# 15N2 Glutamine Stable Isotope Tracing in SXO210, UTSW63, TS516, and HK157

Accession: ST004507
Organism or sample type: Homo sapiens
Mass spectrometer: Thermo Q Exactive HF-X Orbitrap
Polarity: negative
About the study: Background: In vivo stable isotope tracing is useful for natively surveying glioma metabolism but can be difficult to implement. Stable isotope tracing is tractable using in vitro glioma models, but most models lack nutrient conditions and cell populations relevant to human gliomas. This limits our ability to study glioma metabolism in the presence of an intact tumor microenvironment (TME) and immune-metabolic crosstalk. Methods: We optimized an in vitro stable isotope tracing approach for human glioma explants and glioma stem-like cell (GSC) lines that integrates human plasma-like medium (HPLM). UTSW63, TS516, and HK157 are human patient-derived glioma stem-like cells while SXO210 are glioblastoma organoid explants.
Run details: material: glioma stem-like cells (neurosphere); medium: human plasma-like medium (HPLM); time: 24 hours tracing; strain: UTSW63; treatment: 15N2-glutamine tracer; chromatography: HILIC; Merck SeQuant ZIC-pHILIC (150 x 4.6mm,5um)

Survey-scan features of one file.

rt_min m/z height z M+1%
3.41 180.523 3.1e4 - -
3.43 125.002 1.5e5 - -
3.43 124.991 1.1e5 - -
3.43 212.027 9.6e4 - -
3.43 150.988 6.6e4 - -
3.43 187.097 6.1e4 - -
3.43 155.947 5.5e4 - -
3.43 141.020 4.4e4 - -
3.43 136.018 3.3e4 - -
3.45 124.973 2.3e5 - -
3.45 125.003 9.1e4 - -
3.45 230.913 4.6e4 - -
3.45 255.087 4.1e4 - -
3.45 223.020 3.9e4 - -
3.45 393.060 3.7e4 - -
3.45 144.002 3.5e4 - -
3.45 262.955 3.4e4 - -
3.47 96.977 2.4e5 - -
3.47 94.963 1.8e5 - -
3.47 211.963 1.6e5 - -
3.47 212.016 1.3e5 - -
3.47 292.891 7.7e4 - -
3.47 270.880 6.0e4 - -
3.47 266.151 5.4e4 - -
3.47 241.885 4.9e4 - -
3.47 160.935 3.7e4 - -
3.47 209.010 3.7e4 - -
3.47 230.032 3.6e4 - -
3.47 185.947 3.4e4 - -
3.47 76.971 3.2e4 - -
3.49 261.134 2.8e5 1 15
3.49 160.015 2.2e5 - -
3.49 184.938 1.1e5 - -
3.49 94.998 1.1e5 - -
3.49 183.013 5.6e4 - -
3.49 184.964 5.4e4 - -
3.49 101.042 5.3e4 - -
3.49 371.059 4.7e4 - -
3.49 142.929 4.2e4 - -
3.49 289.011 4.2e4 - -
3.49 178.016 3.8e4 - -
3.49 222.053 3.4e4 - -
3.49 300.891 3.3e4 - -
3.51 248.080 3.0e5 - -
3.51 167.993 1.5e5 - -
3.51 174.954 1.5e5 - -
3.51 164.994 1.2e5 - -
3.51 124.991 1.1e5 - -
3.51 88.048 5.7e4 - -
3.51 236.021 4.8e4 - -
3.51 136.969 4.4e4 - -
3.51 172.098 4.0e4 - -
3.51 123.020 3.7e4 - -
3.51 221.154 3.6e4 - -
3.53 171.066 1.1e5 - -
3.53 222.015 3.3e4 - -
3.53 193.015 3.3e4 - -
3.53 367.033 3.1e4 - -
3.55 214.022 3.3e4 - -
3.55 235.037 3.3e4 - -
3.55 114.056 3.1e4 - -
3.57 162.077 2.6e5 - -
3.57 212.078 1.4e5 - -
3.57 162.940 1.4e5 - -
3.57 184.026 7.2e4 - -
3.57 166.016 5.7e4 - -
3.57 133.999 3.6e4 - -
3.57 320.043 3.1e4 - -
3.59 212.079 1.2e5 - -
3.59 94.964 9.6e4 - -
3.59 224.862 7.2e4 - -
3.59 185.006 5.0e4 - -
3.59 117.930 4.1e4 - -
3.59 233.041 3.9e4 - -
3.61 161.018 3.6e4 - -
3.61 170.019 3.5e4 - -
3.63 121.944 1.2e5 - -
3.63 269.063 1.1e5 - -
3.63 110.981 4.4e4 - -
3.65 115.934 1.5e5 - -
3.65 140.936 8.9e4 - -
3.65 97.968 6.4e4 - -
3.65 136.045 5.1e4 - -
3.65 157.970 4.2e4 - -
3.65 185.058 3.9e4 - -
3.65 94.005 3.1e4 - -
3.67 142.953 3.1e5 - -
3.67 131.908 6.9e4 - -
3.67 156.910 4.0e4 - -
3.67 240.016 3.4e4 - -
3.67 157.932 3.0e4 - -
3.68 154.914 5.3e5 - -
3.68 211.965 1.3e5 - -
3.68 158.927 1.2e5 - -
3.68 209.976 8.6e4 - -
3.68 212.027 8.2e4 - -
3.68 117.931 5.7e4 - -
3.68 135.986 5.2e4 - -
3.68 384.834 4.8e4 - -
3.68 330.919 4.6e4 - -
3.68 146.908 4.6e4 - -
3.68 241.072 4.4e4 - -
3.68 184.964 4.1e4 - -
3.68 163.972 3.6e4 - -
3.70 73.970 4.0e5 - -
3.70 205.964 6.0e4 - -
3.70 96.960 4.6e4 - -
3.70 156.912 3.9e4 - -
3.70 137.918 3.9e4 - -
3.70 203.021 3.8e4 - -
3.70 192.005 3.7e4 - -
3.72 124.974 1.7e5 - -
3.74 174.964 4.2e4 - -
3.74 162.982 3.7e4 - -
3.76 272.032 2.1e5 1 17
3.76 233.103 1.0e5 - -
3.76 166.016 5.2e4 - -
3.76 497.167 4.0e4 - -
3.76 200.129 3.9e4 - -
3.76 246.890 3.4e4 - -
3.78 119.947 3.6e5 - -
3.78 105.960 7.7e4 - -
3.78 185.082 3.6e4 - -
3.80 168.987 1.3e5 - -
3.80 113.061 4.9e4 - -
3.80 79.957 4.0e4 - -
3.80 163.076 3.5e4 - -
3.80 192.903 3.5e4 - -
3.80 131.071 3.5e4 - -
3.82 87.020 9.1e4 - -
3.82 94.998 8.9e4 - -
3.82 212.874 4.4e4 - -
3.82 159.102 4.1e4 - -
3.82 270.880 4.0e4 - -
3.82 206.046 3.8e4 - -
3.82 155.947 3.6e4 - -
3.82 241.885 3.2e4 - -
3.84 168.913 9.1e4 - -
3.84 190.895 5.3e4 - -
3.84 308.891 3.1e4 - -
3.84 116.079 3.0e4 - -
3.86 223.030 4.0e4 - -
3.86 220.936 3.7e4 - -
3.86 124.991 3.7e4 - -
3.86 239.893 3.4e4 - -
3.86 192.005 3.3e4 - -
3.88 210.913 1.5e5 - -
3.88 125.002 8.8e4 - -
3.88 168.993 5.0e4 - -
3.88 385.114 4.7e4 - -
3.88 125.006 3.4e4 - -
3.90 160.015 1.5e5 - -
3.90 152.939 1.1e5 - -
3.90 157.989 7.1e4 - -
3.90 80.965 4.0e4 - -
3.90 146.024 3.3e4 - -
3.92 225.008 4.8e4 - -
3.92 94.982 4.5e4 - -
3.92 80.012 4.2e4 - -
3.92 305.864 3.1e4 - -
3.92 170.996 3.0e4 - -
3.94 194.937 7.7e4 - -
3.94 174.963 4.9e4 - -
3.94 144.975 4.0e4 - -
3.94 218.030 3.9e4 - -
3.94 197.958 3.9e4 - -
3.94 152.010 3.2e4 - -
3.94 154.087 3.1e4 - -
3.96 137.991 8.2e4 - -
3.96 160.949 6.2e4 - -
3.96 125.007 4.0e4 - -
3.96 185.998 3.0e4 - -
3.98 203.032 9.0e4 - -
3.98 168.949 8.9e4 - -
3.98 196.900 7.3e4 - -
3.98 198.965 6.3e4 - -
3.98 73.018 4.2e4 - -
3.98 116.962 4.2e4 - -
3.98 215.092 4.1e4 - -
3.98 141.013 3.3e4 - -
3.98 123.020 3.3e4 - -
4.00 138.987 2.4e5 - -
4.00 93.034 6.8e4 - -
4.00 164.984 3.4e4 - -
4.02 160.969 6.0e4 - -
4.02 185.154 4.4e4 - -
4.02 213.186 4.0e4 - -
4.02 184.984 3.8e4 - -
4.02 185.057 3.7e4 - -
4.02 269.212 3.3e4 - -
4.02 156.907 3.2e4 - -
4.04 156.955 9.3e4 - -
4.04 192.066 4.6e4 - -
4.06 303.027 3.5e4 - -
4.06 367.033 3.0e4 - -
4.08 178.963 3.7e4 - -
4.08 160.935 3.3e4 - -
4.08 273.036 3.0e4 - -
4.10 104.021 3.7e4 - -
4.10 140.971 3.4e4 - -
